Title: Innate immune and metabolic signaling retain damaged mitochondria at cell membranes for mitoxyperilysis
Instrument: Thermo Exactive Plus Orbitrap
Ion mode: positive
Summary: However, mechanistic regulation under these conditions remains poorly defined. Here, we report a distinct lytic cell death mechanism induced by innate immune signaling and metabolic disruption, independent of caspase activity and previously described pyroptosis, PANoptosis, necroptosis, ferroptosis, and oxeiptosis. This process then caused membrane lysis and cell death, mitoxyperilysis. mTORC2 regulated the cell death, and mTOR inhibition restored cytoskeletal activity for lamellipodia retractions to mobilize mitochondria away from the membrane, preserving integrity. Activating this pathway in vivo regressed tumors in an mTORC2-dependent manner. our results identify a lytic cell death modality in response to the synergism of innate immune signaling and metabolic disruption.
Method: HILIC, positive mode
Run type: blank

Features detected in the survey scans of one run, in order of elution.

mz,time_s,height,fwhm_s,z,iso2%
581.9852,957,2.2e5,70,-,-
188.1221,957,2.1e5,18,-,-
193.1198,957,1.4e5,36,-,-
755.0075,957,1.0e5,14,-,-
687.9689,957,1.0e5,16,-,-
597.3940,957,7.9e4,34,-,-
309.2028,959,3.7e5,36,-,-
223.0937,959,2.8e5,86,-,-
309.1300,959,1.8e5,34,-,-
555.4728,959,9.4e4,11,-,-
187.0223,959,7.8e4,25,-,-
575.0098,959,7.5e4,14,-,-
393.2966,961,4.9e5,154,-,-
417.9795,961,2.8e5,61,-,-
433.2430,961,2.4e5,68,-,-
119.0078,961,8.5e4,16,-,-
419.3149,961,8.3e4,20,-,-
596.4748,964,2.5e5,20,-,-
596.6278,964,8.5e4,14,-,-
185.0482,966,4.8e5,71,-,-
105.0211,966,2.6e5,34,-,-
76.4787,966,1.4e5,9,-,-
62.9816,966,9.3e4,36,-,-
209.1145,968,8.1e5,175,-,-
268.8833,968,6.7e5,32,-,-
104.9642,968,4.2e5,32,-,-
680.5149,968,4.1e5,14,-,-
181.0833,968,4.0e5,39,-,-
760.4778,968,2.4e5,16,-,-
514.7028,968,1.6e5,30,-,-
100.5098,968,1.0e5,30,-,-
246.9574,968,8.3e4,25,-,-
186.9285,971,3.0e5,32,-,-
518.0145,973,9.8e5,232,-,-
791.4926,973,3.6e5,18,-,-
830.0044,973,3.6e5,66,-,-
226.9873,973,2.7e5,14,-,-
112.0178,973,2.2e5,16,-,-
269.1148,975,8.1e5,48,-,-
831.9937,975,5.7e5,16,-,-
456.3158,975,2.7e5,14,-,-
626.9870,975,2.1e5,18,-,-
279.1921,975,2.0e5,25,-,-
513.9710,975,1.8e5,25,-,-
683.0212,975,1.1e5,27,-,-
585.9852,975,1.1e5,57,-,-
278.9532,977,8.5e5,32,-,-
360.9561,977,5.5e5,43,-,-
155.9740,977,5.4e5,32,-,-
524.9623,977,5.3e5,52,-,-
442.9589,977,4.5e5,16,-,-
606.9649,977,4.0e5,32,-,-
770.9684,977,3.7e5,36,-,-
110.0199,977,2.2e5,18,-,-
544.4831,977,2.0e5,34,-,-
769.9719,977,1.0e5,16,-,-
293.2441,980,3.2e5,27,-,-
801.4803,980,2.2e5,39,-,-
837.0104,980,2.1e5,34,-,-
269.0545,980,1.1e5,27,-,-
67.6775,980,8.4e4,152,-,-
667.9876,982,3.5e5,16,-,-
90.6390,982,2.9e5,9,-,-
265.1044,982,1.8e5,41,-,-
269.0593,982,1.5e5,20,-,-
639.0131,984,4.7e5,21,-,-
523.9654,984,2.2e5,21,-,-
528.9582,987,2.8e5,14,-,-
365.0163,987,2.4e5,23,-,-
185.1825,987,2.1e5,14,-,-
268.8739,987,2.0e5,39,-,-
538.9687,987,1.9e5,43,-,-
269.0864,987,1.1e5,9,-,-
268.8812,989,8.0e5,84,-,-
104.9637,989,5.0e5,52,-,-
265.1402,989,2.4e5,41,-,-
61.9738,989,8.1e4,30,-,-
877.5110,991,3.8e5,16,-,-
90.6390,991,3.0e5,16,-,-
193.0833,991,2.7e5,30,-,-
111.0201,991,2.7e5,7,-,-
277.9561,991,1.9e5,21,-,-
337.9883,991,1.1e5,18,-,-
153.0633,991,1.0e5,34,-,-
292.9587,993,3.7e5,23,-,-
499.9828,993,3.1e5,70,-,-
144.9820,993,2.7e5,27,-,-
76.4788,993,1.9e5,16,-,-
167.0677,993,8.8e4,50,-,-
597.5113,996,3.5e5,25,-,-
731.9932,996,2.7e5,11,-,-
804.0208,996,2.6e5,39,-,-
432.7653,996,2.5e5,73,-,-
350.8277,996,1.5e5,89,-,-
98.0335,996,1.1e5,68,-,-
544.9841,996,8.0e4,11,-,-
179.1040,998,1.0e5,34,-,-
268.9364,998,8.9e4,18,-,-
186.9277,1000,3.3e5,93,-,-
775.0291,1000,1.9e5,27,-,-
